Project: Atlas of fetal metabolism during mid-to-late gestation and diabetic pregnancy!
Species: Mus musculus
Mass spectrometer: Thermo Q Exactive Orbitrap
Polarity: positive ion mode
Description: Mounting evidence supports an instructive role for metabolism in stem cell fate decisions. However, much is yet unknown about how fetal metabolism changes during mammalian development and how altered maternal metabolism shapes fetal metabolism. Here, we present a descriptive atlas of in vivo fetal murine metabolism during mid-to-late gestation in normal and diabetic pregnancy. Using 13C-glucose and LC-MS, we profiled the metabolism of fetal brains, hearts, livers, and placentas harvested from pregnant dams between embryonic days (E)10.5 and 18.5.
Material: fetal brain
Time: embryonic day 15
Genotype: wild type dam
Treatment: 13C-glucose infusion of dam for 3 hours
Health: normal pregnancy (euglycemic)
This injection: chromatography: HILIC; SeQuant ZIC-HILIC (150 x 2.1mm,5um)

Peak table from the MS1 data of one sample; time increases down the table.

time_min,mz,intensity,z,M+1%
22.18,95.040,1.4e4,-,-
22.18,251.993,5.0e3,-,-
22.18,213.180,4.0e3,-,-
22.18,445.054,3.3e3,-,-
22.24,212.128,5.1e4,-,-
22.24,212.064,2.7e4,-,-
22.24,212.138,1.4e4,-,-
22.24,139.029,1.2e4,-,-
22.24,174.013,8.4e3,-,-
22.24,259.962,7.2e3,-,-
22.24,260.943,5.6e3,-,-
22.24,304.986,5.5e3,-,-
22.24,118.100,5.0e3,-,-
22.24,352.937,4.1e3,-,-
22.24,288.195,4.0e3,-,-
22.30,341.937,6.8e3,-,-
22.30,263.960,6.7e3,-,-
22.30,127.075,3.8e3,-,-
22.30,215.157,3.4e3,-,-
22.36,121.019,2.4e4,-,-
22.36,247.982,2.0e4,-,-
22.36,168.043,1.4e4,-,-
22.36,312.999,1.1e4,-,-
22.36,143.030,8.6e3,-,-
22.36,118.006,6.2e3,-,-
22.36,188.024,5.7e3,-,-
22.36,96.024,4.1e3,-,-
22.36,253.966,3.4e3,-,-
22.36,167.049,3.1e3,-,-
22.42,139.018,1.5e5,-,-
22.42,182.023,7.0e4,1,5
22.42,141.051,6.3e4,1,12
22.42,174.001,3.1e4,-,-
22.42,198.097,1.6e4,-,-
22.42,282.972,1.1e4,-,-
22.42,219.971,8.2e3,-,-
22.42,225.020,7.8e3,-,-
22.42,100.025,7.3e3,-,-
22.42,125.019,5.9e3,-,-
22.42,124.044,5.2e3,-,-
22.42,277.971,4.5e3,-,-
22.42,84.045,4.0e3,-,-
22.42,378.873,3.7e3,-,-
22.42,199.041,3.6e3,-,-
22.47,159.007,7.9e3,-,-
22.47,128.107,5.4e3,-,-
22.47,186.036,5.2e3,-,-
22.47,328.977,5.0e3,-,-
22.53,97.992,5.1e4,-,-
22.53,212.125,3.0e4,-,-
22.53,116.002,8.4e3,-,-
22.53,116.107,3.7e3,-,-
22.59,166.046,9.9e4,-,-
22.59,140.997,2.0e4,-,-
22.59,96.958,1.6e4,-,-
22.59,183.098,6.6e3,-,-
22.59,224.075,4.5e3,-,-
22.59,169.086,4.4e3,-,-
22.59,177.086,3.9e3,-,-
22.64,212.177,5.5e4,-,-
22.64,197.008,2.3e4,-,-
22.64,239.964,1.8e4,-,-
22.64,223.986,1.0e4,-,-
22.64,240.997,1.0e4,-,-
22.64,180.062,9.7e3,-,-
22.64,304.936,9.7e3,-,-
22.64,220.919,9.6e3,-,-
22.64,267.976,6.4e3,-,-
22.64,221.023,5.2e3,-,-
22.64,196.039,5.1e3,-,-
22.64,239.148,4.5e3,-,-
22.70,122.006,5.7e4,1,11
22.70,120.972,4.8e4,-,-
22.70,137.984,4.8e4,-,-
22.70,186.944,4.4e4,-,-
22.70,162.929,4.3e4,-,-
22.70,135.067,4.2e4,-,-
22.70,202.921,3.8e4,-,-
22.70,275.090,2.3e4,-,-
22.70,136.950,2.2e4,-,-
22.70,260.912,7.7e3,-,-
22.70,122.970,6.5e3,-,-
22.76,212.126,5.8e4,-,-
22.76,212.014,5.1e4,-,-
22.76,274.056,2.6e4,-,-
22.76,291.068,2.3e4,-,-
22.76,290.034,1.9e4,-,-
22.76,166.975,1.0e4,-,-
22.76,115.076,9.0e3,-,-
22.76,202.068,8.9e3,-,-
22.76,186.112,6.8e3,-,-
22.76,215.102,6.7e3,-,-
22.82,257.153,9.6e4,-,-
22.82,284.196,4.7e4,1,15
22.82,212.105,4.5e4,-,-
22.82,339.263,4.2e4,-,-
22.82,304.247,3.6e4,-,-
22.82,256.058,3.1e4,-,-
22.82,293.222,2.2e4,-,-
22.82,460.268,2.1e4,-,-
22.82,212.108,1.8e4,-,-
22.82,438.378,1.7e4,-,-
22.82,350.326,1.6e4,-,-
22.82,408.367,1.1e4,-,-
22.82,126.053,1.1e4,-,-
22.87,279.158,2.2e5,1,17
22.87,290.268,1.5e5,1,16
22.87,432.237,1.5e5,1,25
22.87,415.211,8.8e4,1,27
22.87,212.130,8.0e4,-,-
22.87,295.237,7.8e4,-,-
22.87,212.010,5.1e4,-,-
22.87,258.242,4.0e4,-,-
22.87,346.981,3.9e4,-,-
22.87,222.148,3.9e4,-,-
22.87,212.174,3.9e4,-,-
22.87,351.936,3.8e4,-,-
22.87,332.279,3.4e4,-,-
22.87,288.253,3.3e4,-,-
22.87,447.913,2.8e4,-,-
22.87,244.226,2.7e4,-,-
22.87,267.206,2.4e4,-,-
22.87,258.206,2.3e4,-,-
22.87,418.892,2.3e4,-,-
22.87,330.217,2.2e4,-,-
22.87,212.081,2.0e4,-,-
22.87,246.196,1.6e4,-,-
22.87,358.200,1.6e4,-,-
22.87,173.128,1.5e4,-,-
22.87,230.211,1.4e4,-,-
22.87,306.299,1.4e4,-,-
22.87,249.185,1.4e4,-,-
22.87,107.070,1.3e4,-,-
22.87,286.274,1.2e4,-,-
22.87,212.071,1.2e4,-,-
22.87,482.404,1.2e4,-,-
22.87,451.908,1.1e4,-,-
22.87,328.201,1.1e4,-,-
22.87,242.175,1.1e4,-,-
22.87,311.944,1.0e4,-,-
22.87,268.190,9.9e3,-,-
22.87,285.217,8.4e3,-,-
22.87,452.393,8.4e3,-,-
22.87,241.216,8.2e3,-,-
22.87,268.103,7.3e3,-,-
22.87,287.221,7.1e3,-,-
22.92,149.023,1.5e5,1,8
22.92,278.211,1.4e5,1,19
22.92,250.050,7.6e4,-,-
22.92,212.061,7.4e4,-,-
22.92,212.087,5.9e4,-,-
22.92,212.084,5.9e4,-,-
22.92,330.169,5.5e4,1,22
22.92,205.086,5.1e4,-,-
22.92,224.201,4.8e4,-,-
22.92,272.258,3.7e4,-,-
22.92,235.080,3.1e4,-,-
22.92,318.299,3.0e4,-,-
22.92,200.164,2.9e4,-,-
22.92,315.252,2.7e4,-,-
22.92,449.911,2.5e4,-,-
22.92,375.936,2.4e4,-,-
22.92,378.900,2.4e4,-,-
22.92,214.180,2.4e4,-,-
22.92,430.887,2.4e4,-,-
22.92,374.902,2.3e4,-,-
22.92,432.884,2.2e4,-,-
22.92,423.248,2.2e4,-,-
22.92,166.086,2.0e4,-,-
22.92,452.880,2.0e4,-,-
22.92,445.916,1.9e4,-,-
22.92,212.052,1.9e4,-,-
22.92,161.096,1.9e4,-,-
22.92,373.944,1.8e4,-,-
22.92,211.169,1.7e4,-,-
22.92,212.135,1.7e4,-,-
22.92,316.187,1.6e4,-,-
22.92,201.159,1.6e4,-,-
22.92,256.226,1.6e4,-,-
22.92,394.352,1.6e4,-,-
22.92,348.310,1.5e4,-,-
22.92,680.479,1.5e4,-,-
22.92,428.890,1.4e4,-,-
22.92,294.206,1.4e4,-,-
22.92,91.055,1.2e4,-,-
22.92,255.231,1.2e4,-,-
22.92,146.117,1.2e4,-,-
22.92,201.185,1.1e4,-,-
22.92,299.257,1.1e4,-,-
22.92,212.119,1.0e4,-,-
22.92,380.336,9.7e3,-,-
22.92,299.305,9.7e3,-,-
22.92,193.170,9.6e3,-,-
22.92,380.300,9.5e3,-,-
22.92,240.196,9.0e3,-,-
22.92,256.983,8.8e3,-,-
22.92,223.169,8.1e3,-,-
22.92,260.222,7.3e3,-,-
22.92,171.088,7.1e3,-,-
22.92,173.136,6.7e3,-,-
22.98,117.070,9.3e4,1,12
22.98,238.180,8.8e4,1,15
22.98,158.154,8.5e4,-,-
22.98,250.180,7.9e4,1,17
22.98,383.217,7.7e4,1,23
22.98,228.232,6.1e4,1,16
22.98,200.201,5.8e4,-,-
22.98,172.169,5.0e4,-,-
22.98,220.169,3.7e4,-,-
22.98,405.199,3.5e4,-,-
22.98,406.221,3.3e4,-,-
22.98,186.185,3.2e4,-,-
22.98,231.116,3.2e4,-,-
22.98,370.233,2.5e4,-,-
22.98,225.196,2.4e4,-,-
22.98,214.216,2.4e4,-,-
22.98,300.289,2.3e4,-,-
22.98,297.159,2.0e4,-,-
22.98,262.237,1.9e4,-,-
22.98,216.196,1.9e4,-,-
22.98,162.112,1.9e4,-,-
22.98,144.138,1.9e4,-,-
22.98,251.175,1.9e4,-,-
22.98,381.296,1.9e4,-,-
22.98,234.185,1.8e4,-,-
22.98,428.274,1.8e4,-,-
22.98,545.998,1.8e4,-,-
22.98,370.981,1.7e4,-,-
22.98,353.206,1.7e4,-,-
22.98,198.185,1.7e4,-,-
22.98,313.189,1.6e4,-,-
22.98,327.077,1.6e4,-,-
22.98,241.085,1.6e4,-,-
22.98,316.284,1.6e4,-,-
22.98,310.200,1.5e4,-,-
22.98,226.180,1.5e4,-,-
22.98,174.149,1.5e4,-,-
22.98,177.127,1.5e4,-,-
22.98,223.180,1.5e4,-,-
22.98,222.185,1.5e4,-,-
22.98,376.341,1.4e4,-,-
22.98,219.099,1.4e4,-,-
22.98,165.102,1.4e4,-,-
22.98,212.033,1.3e4,-,-
22.98,212.078,1.3e4,-,-
22.98,335.157,1.2e4,-,-
22.98,184.133,1.2e4,-,-
22.98,230.117,1.2e4,-,-
22.98,336.325,1.2e4,-,-
22.98,221.017,1.2e4,-,-
22.98,265.190,1.1e4,-,-
22.98,236.164,1.1e4,-,-
22.98,315.149,1.1e4,-,-
22.98,541.042,1.1e4,-,-
22.98,188.164,1.0e4,-,-
22.98,253.190,1.0e4,-,-
22.98,193.159,9.9e3,-,-
22.98,170.154,9.8e3,-,-
22.98,149.060,9.7e3,-,-
22.98,310.310,8.8e3,-,-
22.98,225.185,7.8e3,-,-
23.04,237.196,2.2e5,1,17
23.04,249.196,1.4e5,1,15
23.04,256.263,9.5e4,1,15
23.04,338.341,7.6e4,1,21
23.04,236.073,5.4e4,-,-
23.04,210.185,3.3e4,-,-
23.04,181.133,3.1e4,-,-
23.04,151.086,3.0e4,-,-
23.04,180.102,2.7e4,-,-
23.04,433.356,2.0e4,-,-
23.04,400.887,1.9e4,-,-
23.04,396.915,1.9e4,-,-
23.04,242.247,1.8e4,-,-
23.04,284.294,1.7e4,-,-
23.04,261.159,1.7e4,-,-
23.04,162.091,1.6e4,-,-
23.04,318.938,1.6e4,-,-
23.04,226.122,1.4e4,-,-
23.04,154.122,1.4e4,-,-
23.04,156.138,1.4e4,-,-
23.04,219.047,1.4e4,-,-
23.04,264.206,1.3e4,-,-
23.04,194.154,1.3e4,-,-
23.04,182.117,1.1e4,-,-
23.04,168.138,1.0e4,-,-
23.04,263.211,1.0e4,-,-
23.04,119.086,9.9e3,-,-
23.04,122.096,8.5e3,-,-
23.04,247.180,8.1e3,-,-
23.04,135.117,6.8e3,-,-
23.09,220.133,1.0e5,1,15
23.09,169.133,7.0e4,-,-
23.09,188.957,4.6e4,-,-
23.09,190.957,4.3e4,-,-
23.09,236.201,2.1e4,-,-
23.09,313.982,1.5e4,-,-
23.09,245.201,1.5e4,-,-
23.09,167.154,1.1e4,-,-
23.09,136.076,1.1e4,-,-
23.09,179.118,9.0e3,-,-
23.09,164.107,8.5e3,-,-
23.09,150.091,8.3e3,-,-
23.09,261.195,7.5e3,-,-
23.15,202.122,8.3e4,-,-
23.15,158.096,5.5e4,-,-
23.15,181.170,2.7e4,-,-
23.15,195.185,2.5e4,-,-
23.15,132.077,2.2e4,-,-
23.15,139.123,1.5e4,-,-
23.15,147.076,1.5e4,-,-
23.15,204.138,8.7e3,-,-
23.15,125.107,8.0e3,-,-
23.21,122.060,8.6e4,1,7
23.21,218.211,7.6e4,1,13
23.21,144.081,3.4e4,-,-
23.21,226.159,1.9e4,-,-
23.21,198.091,1.6e4,-,-
23.21,195.113,1.3e4,-,-
23.21,219.149,1.0e4,-,-
23.26,184.169,1.9e4,-,-
23.26,308.090,1.5e4,-,-
23.26,614.570,1.1e4,-,-
23.26,198.127,8.0e3,-,-
23.26,390.963,5.3e3,-,-
23.26,162.070,5.3e3,-,-
23.26,142.026,5.1e3,-,-
23.32,138.066,2.3e4,-,-
23.32,198.055,8.7e3,-,-
23.32,171.120,5.9e3,-,-
23.32,240.047,4.0e3,-,-
23.38,186.952,8.8e3,-,-
23.38,147.055,6.2e3,-,-
23.44,136.112,1.2e4,-,-
23.56,270.315,6.9e3,-,-
23.56,642.601,6.8e3,-,-
23.56,298.346,6.4e3,-,-
23.56,151.032,6.3e3,-,-
23.56,206.139,3.0e3,-,-
23.69,391.959,1.9e4,-,-
23.69,200.968,1.2e4,-,-
23.69,213.195,4.4e3,-,-
23.69,230.211,3.4e3,-,-
23.74,242.284,2.2e4,1,17
23.74,123.117,3.5e3,-,-
23.81,181.997,7.4e3,-,-
23.81,198.008,3.9e3,-,-
23.81,226.122,3.7e3,-,-
23.81,129.066,3.4e3,-,-
23.87,194.997,2.0e4,-,-
23.87,196.013,1.1e4,-,-
23.87,214.983,7.5e3,-,-
23.87,495.933,4.1e3,-,-
23.87,198.149,3.4e3,-,-
23.87,190.144,3.4e3,-,-
23.93,214.252,1.8e4,-,-
23.93,210.028,7.7e3,-,-
23.93,169.002,7.7e3,-,-
23.93,164.970,7.2e3,-,-
23.93,91.055,4.7e3,-,-
23.93,327.077,4.3e3,-,-
23.93,212.024,4.1e3,-,-
23.93,138.055,4.0e3,-,-
23.93,371.028,3.9e3,-,-
23.93,179.106,3.8e3,-,-
23.93,201.148,3.1e3,-,-
23.99,178.986,3.1e4,-,-
23.99,295.972,7.6e3,-,-
23.99,244.263,5.1e3,-,-
23.99,202.963,5.0e3,-,-
23.99,164.136,3.8e3,-,-
23.99,462.145,3.7e3,-,-
23.99,152.070,3.2e3,-,-
24.05,193.002,5.3e4,1,8
24.05,207.017,7.8e3,-,-
24.05,217.082,3.8e3,-,-
24.05,149.060,3.3e3,-,-
24.05,346.031,3.1e3,-,-
24.11,361.211,4.4e3,-,-
24.11,82.053,3.8e3,-,-
24.17,180.981,1.2e4,-,-
24.23,513.944,4.1e3,-,-
24.23,215.211,3.7e3,-,-
24.29,164.107,3.6e3,-,-
24.35,171.120,5.7e3,-,-
24.35,212.136,3.6e3,-,-
24.41,171.054,6.8e3,-,-
24.41,347.195,3.6e3,-,-
24.47,148.096,3.1e3,-,-
24.53,225.184,3.9e3,-,-
24.53,333.188,3.9e3,-,-
24.53,239.041,3.7e3,-,-
24.59,194.154,6.9e3,-,-
24.65,150.076,3.8e3,-,-
24.65,170.154,3.7e3,-,-
24.65,327.169,3.6e3,-,-
24.65,190.144,3.6e3,-,-
24.65,241.179,3.0e3,-,-
24.71,452.393,4.2e3,-,-
24.71,287.221,3.9e3,-,-
